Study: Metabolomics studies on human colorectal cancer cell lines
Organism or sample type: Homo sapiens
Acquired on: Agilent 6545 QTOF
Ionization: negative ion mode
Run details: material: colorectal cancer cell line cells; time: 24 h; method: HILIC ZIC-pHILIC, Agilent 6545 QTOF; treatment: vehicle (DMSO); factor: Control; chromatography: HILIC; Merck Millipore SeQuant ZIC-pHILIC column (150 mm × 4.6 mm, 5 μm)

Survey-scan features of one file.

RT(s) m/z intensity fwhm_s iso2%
551 112.028 1.9e3 30 -
552 60.994 1.8e3 11 -
555 110.999 3.7e3 32 -
555 416.112 3.5e3 63 -
555 191.017 2.6e3 24 -
555 111.013 2.2e3 11 -
555 372.098 2.2e3 201 -
555 571.213 2.1e3 14 -
555 110.976 7.6e3 22 -
555 195.033 3.7e3 29 -
556 247.459 3.1e3 9 -
556 342.047 1.9e3 5 -
557 329.115 1.9e3 67 -
557 281.003 3.6e3 45 -
557 344.061 3.1e3 40 -
558 244.100 4.2e3 28 -
559 560.900 7.7e3 15 -
559 530.279 3.6e3 32 -
559 558.310 2.2e3 34 -
559 297.174 2.2e3 14 -
559 298.913 2.1e3 53 -
560 252.034 7.0e3 214 -
560 240.085 4.5e3 33 -
560 438.241 3.0e3 9 -
560 94.005 2.7e3 77 -
560 262.067 2.4e3 33 -
560 293.197 1.9e3 3 -
561 438.218 6.5e3 24 -
561 120.053 4.0e3 6 -
561 244.119 2.6e3 39 -
561 220.127 2.2e3 22 -
561 399.058 2.1e3 36 -
561 226.089 2.0e3 30 -
562 103.999 7.2e3 55 -
562 400.055 6.7e3 36 -
562 321.081 5.8e3 37 -
562 445.200 4.6e3 26 -
562 544.295 3.5e3 32 -
562 456.235 2.9e3 37 -
562 445.226 2.5e3 4 -
563 146.096 5.6e3 30 -
563 88.052 5.3e3 41 -
563 344.041 4.9e3 106 -
563 250.977 2.7e3 51 -
563 211.097 2.3e3 30 -
564 233.039 2.5e3 177 -
564 112.028 2.0e3 47 -
565 321.102 3.2e3 39 -
565 265.148 2.4e3 165 -
565 144.030 2.2e3 15 -
565 220.108 4.1e3 33 -
565 392.091 3.6e3 36 -
565 240.103 2.1e3 30 -
566 323.079 4.7e3 30 -
567 281.003 3.5e3 22 -
567 84.021 2.9e3 120 -
567 434.124 2.1e3 11 -
567 231.005 4.7e3 168 -
567 571.186 4.5e3 37 -
567 138.019 2.1e3 31 -
567 84.009 2.0e3 16 -
569 392.068 5.9e3 37 -
569 401.055 2.0e3 23 -
569 223.170 1.9e3 60 -
570 416.089 6.7e3 254 -
570 104.011 3.6e3 53 -
570 444.997 3.4e3 5 -
571 282.102 2.7e3 32 -
571 133.992 2.3e3 43 -
572 603.987 2.7e3 7 -
572 295.003 2.3e3 34 -
572 120.053 4.3e3 7 -
572 247.455 3.3e3 7 -
574 86.012 8.1e3 703 -
575 571.212 2.4e3 14 -
575 297.173 2.0e3 29 -
576 347.103 2.4e3 108 -
576 138.001 2.3e3 3 -
576 498.977 2.2e3 4 -
577 166.070 2.2e3 68 -
578 220.126 1.8e3 5 -
578 594.990 2.1e3 10 -
580 133.992 2.0e3 98 -
580 234.956 1.9e3 14 -
581 172.975 2.7e3 22 -
581 165.002 1.8e3 7 -
582 82.966 5.1e3 21 -
582 84.963 2.2e3 22 -
582 744.953 2.0e3 16 -
583 164.019 6.0e3 8 -
583 353.102 2.2e3 8 -
583 434.124 1.8e3 9 -
583 644.987 1.8e3 11 -
584 84.951 4.5e3 18 -
584 253.017 2.2e3 34 -
584 195.005 1.9e3 25 -
584 242.961 1.9e3 20 -
586 235.026 1.8e3 29 -
586 247.451 3.1e3 5 -
586 544.993 2.2e3 5 -
587 258.940 2.4e3 13 -
588 164.034 3.2e3 30 -
588 494.993 2.8e3 5 -
588 245.004 3.0e3 103 -
588 498.978 2.1e3 15 -
589 312.171 2.1e3 98 -
589 189.037 2.0e3 20 -
590 436.110 3.2e3 13 -
591 235.007 3.2e3 163 -
593 391.094 2.5e3 45 -
593 165.001 1.9e3 16 -
593 134.047 2.2e3 26 -
593 189.035 2.0e3 5 -
593 293.197 2.0e3 22 -
594 562.899 3.8e3 7 -
594 599.155 2.3e3 231 -
594 373.104 1.9e3 30 -
595 138.000 2.0e3 16 -
596 326.052 1.9e3 7 -
597 130.064 5.9e3 29 -
600 79.969 3.2e3 18 -
601 167.021 5.6e3 26 -
602 168.015 5.1e3 20 -
602 331.001 2.8e3 57 -
603 239.158 3.3e3 48 -
603 168.030 3.0e3 8 -
603 258.940 2.4e3 43 -
603 189.032 2.3e3 13 -
603 388.968 1.9e3 149 -
604 344.063 2.2e3 24 -
605 79.958 5.1e3 34 -
605 373.082 3.1e3 258 -
605 250.976 2.4e3 24 -
605 293.197 2.1e3 9 -
605 603.986 2.5e3 5 -
606 136.937 1.9e3 41 -
607 167.036 3.3e3 35 -
607 342.028 2.3e3 7 -
609 498.979 2.1e3 11 -
609 336.898 2.8e3 108 -
609 379.932 1.9e3 56 -
610 227.092 2.6e3 25 -
610 190.089 2.3e3 26 -
611 190.072 4.5e3 29 -
612 416.112 3.2e3 20 -
612 438.965 2.1e3 219 -
615 181.067 5.0e3 25 -
615 471.967 3.0e3 16 -
615 60.993 2.9e3 35 -
615 138.001 2.0e3 9 -
615 373.104 1.9e3 16 -
616 494.995 2.8e3 9 -
616 295.003 2.4e3 60 -
616 138.019 1.9e3 32 -
616 544.992 2.4e3 19 -
617 253.017 2.4e3 11 -
618 329.115 1.8e3 143 -
618 120.053 4.4e3 7 -
619 196.028 5.1e3 28 -
619 189.034 2.5e3 18 -
620 265.148 1.8e3 44 -
620 180.034 2.0e3 11 -
621 938.003 3.1e3 1592 -
621 196.045 2.6e3 25 -
621 312.170 2.1e3 23 -
621 320.895 1.8e3 131 -
622 339.221 2.3e3 42 -
622 339.924 4.5e3 232 -
624 281.003 3.7e3 49 -
624 208.025 2.0e3 94 -
624 444.997 3.7e3 22 -
624 603.986 2.8e3 5 -
626 353.101 2.2e3 39 -
626 267.159 2.0e3 95 -
626 173.093 1.9e3 29 -
626 326.055 1.8e3 16 -
627 418.099 3.6e3 18 -
627 189.032 3.0e3 21 -
627 166.071 2.5e3 6 -
628 342.025 3.3e3 206 -
628 436.110 3.1e3 12 -
628 298.913 2.0e3 92 -
630 344.063 2.1e3 10 -
630 195.006 2.1e3 39 -
632 331.001 2.7e3 5 -
632 744.953 2.3e3 100 -
632 560.900 7.8e3 5 -
632 418.098 3.0e3 3 -
633 253.016 2.7e3 14 -
634 411.089 2.1e3 106 -
634 297.172 2.0e3 27 -
636 344.044 3.9e3 7 -
637 544.992 2.2e3 9 -
638 247.451 3.1e3 14 -
639 245.004 2.9e3 154 -
639 594.991 2.0e3 7 -
639 138.942 1.9e3 57 -
639 96.978 3.0e3 64 -
640 280.903 1.8e3 74 -
641 391.093 2.0e3 28 -
642 416.112 3.2e3 24 -
642 353.101 2.6e3 28 -
642 380.999 2.1e3 43 -
643 131.008 2.1e3 18 -
644 293.197 2.4e3 49 -
644 253.018 2.1e3 26 -
645 116.048 2.5e3 26 -
645 111.015 1.9e3 49 -
645 235.955 1.8e3 5 -
646 138.000 2.4e3 13 -
646 339.222 2.2e3 9 -
647 116.036 5.1e3 27 -
647 245.918 2.5e3 149 -
647 112.028 2.5e3 45 -
647 544.993 2.2e3 5 -
649 357.932 2.2e3 156 -
650 98.025 2.9e3 22 -
650 488.962 2.0e3 165 -
652 74.025 4.3e3 25 -
652 331.001 2.5e3 24 -
652 95.992 2.2e3 7 -
653 204.064 3.2e3 28 -
655 394.998 4.4e3 135 -
656 135.031 3.4e3 22 -
656 269.978 1.9e3 12 -
657 165.090 7.0e3 24 -
657 344.097 2.6e3 25 -
657 115.035 2.4e3 26 -
657 96.980 2.3e3 9 -
657 186.062 5.4e3 20 -
657 120.053 4.3e3 41 -
657 161.064 2.8e3 34 -
658 147.045 6.0e3 29 -
658 270.976 5.5e3 18 -
658 115.021 4.8e3 26 -
658 188.041 4.7e3 20 -
658 147.060 2.8e3 30 -
658 193.015 2.2e3 22 -
658 339.037 2.0e3 22 -
659 270.995 2.8e3 20 -
659 103.055 2.0e3 24 -
659 189.040 2.1e3 22 -
659 108.020 1.9e3 54 -
659 344.061 1.8e3 7 -
659 261.097 1.8e3 22 -
661 338.036 7.1e3 26 -
661 351.154 5.3e3 23 -
661 338.058 3.7e3 23 -
661 239.158 3.7e3 43 -
661 146.061 3.4e3 5 -
661 138.019 2.0e3 41 -
661 204.082 1.9e3 30 -
663 288.987 3.3e3 28 -
663 203.103 2.0e3 37 -
663 391.117 1.8e3 30 -
664 560.900 6.9e3 15 -
664 288.984 3.3e3 13 -
664 192.998 3.2e3 26 -
664 352.134 3.1e3 22 -
665 189.076 2.8e3 22 -
665 96.978 2.5e3 9 -
666 141.924 1.9e3 9 -
667 146.061 4.0e3 11 -
667 344.999 3.9e3 492 -
667 603.987 2.5e3 7 -
667 223.039 2.2e3 17 -
667 173.958 1.9e3 53 -
668 247.455 2.7e3 5 -
668 250.979 2.3e3 19 -
668 189.035 3.1e3 5 -
669 283.283 1.9e3 44 -
670 436.087 3.5e3 37 -
670 198.971 3.0e3 132 -
670 232.924 2.3e3 87 -
670 270.995 2.2e3 7 -
670 136.937 2.6e3 43 -
670 325.205 2.5e3 16 -
670 138.001 2.2e3 5 -
671 353.101 2.0e3 5 -
671 436.111 1.8e3 17 -
672 298.913 1.9e3 51 -
672 418.099 3.6e3 18 -
674 112.029 2.4e3 49 -
674 985.001 5.2e3 718 -
675 560.899 7.4e3 13 -
675 94.005 1.9e3 83 -
677 188.051 3.1e3 10 -
677 239.158 2.8e3 26 -
677 189.034 2.1e3 9 -
677 330.999 2.1e3 7 -
678 79.958 2.6e3 39 -
678 120.053 4.0e3 8 -
678 416.111 2.3e3 7 -
680 344.043 2.3e3 5 -
680 347.103 1.8e3 33 -
682 471.966 1.9e3 17 -
683 146.966 6.0e3 32 -
683 444.995 3.1e3 7 -
683 494.993 2.4e3 11 -
686 84.009 2.1e3 66 -
687 313.930 3.4e3 30 -
687 102.056 2.0e3 16 -
687 174.016 1.9e3 18 -
687 146.980 3.7e3 30 -
688 394.998 4.2e3 7 -
688 235.971 2.3e3 26 -
689 189.036 1.9e3 11 -
690 152.017 3.4e3 27 -
691 96.990 2.2e3 8 -
691 235.036 2.5e3 29 -
691 138.000 2.1e3 20 -
693 152.002 7.1e3 22 -
693 418.099 2.9e3 7 -
693 250.975 2.2e3 12 -
694 560.900 7.1e3 15 -
694 116.036 1.8e3 24 -
695 95.992 1.9e3 32 -
696 165.000 1.8e3 14 -
699 435.105 5.1e3 9 -
699 247.452 2.9e3 11 -
699 238.130 2.4e3 5 -
699 239.160 2.9e3 7 -
700 96.991 2.0e3 5 -
702 217.101 5.0e3 24 -
702 120.053 4.8e3 15 -
702 418.100 3.3e3 6 -
702 303.110 1.9e3 37 -
703 161.046 4.4e3 24 -
703 281.003 3.5e3 95 -
703 250.976 2.1e3 34 -
703 189.038 1.8e3 18 -
704 161.061 2.1e3 26 -
706 1005.011 2.7e3 251 -
707 389.077 2.3e3 20 -
708 213.013 7.6e3 24 -
708 131.105 4.9e3 23 -
708 213.030 3.7e3 26 -
709 223.170 2.6e3 70 -
710 150.017 7.5e3 28 -
710 150.033 3.6e3 20 -
710 135.104 2.6e3 20 -
710 331.000 2.6e3 24 -
710 488.961 2.0e3 173 -
712 111.033 3.6e3 24 -
712 380.999 2.0e3 20 -
712 155.025 3.5e3 26 -
712 293.196 1.8e3 16 -
714 155.010 6.5e3 27 -
714 281.111 5.8e3 23 -
714 352.097 4.9e3 14 -
714 189.076 1.8e3 15 -
714 560.899 6.7e3 10 -
714 1049.035 3.5e3 28 -
714 281.132 2.6e3 24 -
714 538.958 2.1e3 83 -
714 409.945 2.0e3 30 -
714 138.019 2.0e3 20 -
714 287.131 2.0e3 22 -
714 255.981 1.8e3 26 -
715 149.046 1.9e3 15 -
716 111.020 7.3e3 28 -
716 257.078 3.7e3 22 -
716 247.454 2.6e3 11 -
716 224.022 2.4e3 34 -
716 257.098 1.9e3 24 -
717 494.993 2.8e3 22 -
717 280.063 2.4e3 20 -
717 430.973 2.3e3 213 -
718 267.159 2.4e3 68 -
718 594.990 1.9e3 12 -
718 331.000 2.4e3 18 -
722 304.000 2.4e3 29 -
722 120.053 4.7e3 23 -
722 303.023 2.1e3 20 -
722 189.037 1.9e3 5 -
723 150.032 3.5e3 9 -
724 379.976 2.6e3 24 -
725 131.024 3.9e3 30 -
725 389.076 1.8e3 9 -
726 173.056 2.2e3 26 -
726 92.026 1.9e3 31 -
727 325.204 2.4e3 30 -
728 131.010 8.2e3 24 -
728 418.098 3.0e3 11 -
728 247.455 2.6e3 9 -
729 560.900 6.7e3 14 -
729 391.093 2.3e3 40 -
729 253.049 2.2e3 22 -
730 235.007 4.1e3 26 -
730 311.189 2.4e3 39 -
731 394.997 4.6e3 82 -
732 444.996 3.4e3 14 -
732 140.986 2.2e3 27 -
732 154.053 2.1e3 62 -
733 235.972 2.1e3 12 -
733 208.028 2.0e3 24 -
733 312.170 2.0e3 14 -
734 231.005 4.0e3 24 -
734 544.993 2.5e3 11 -
734 298.912 2.2e3 164 -
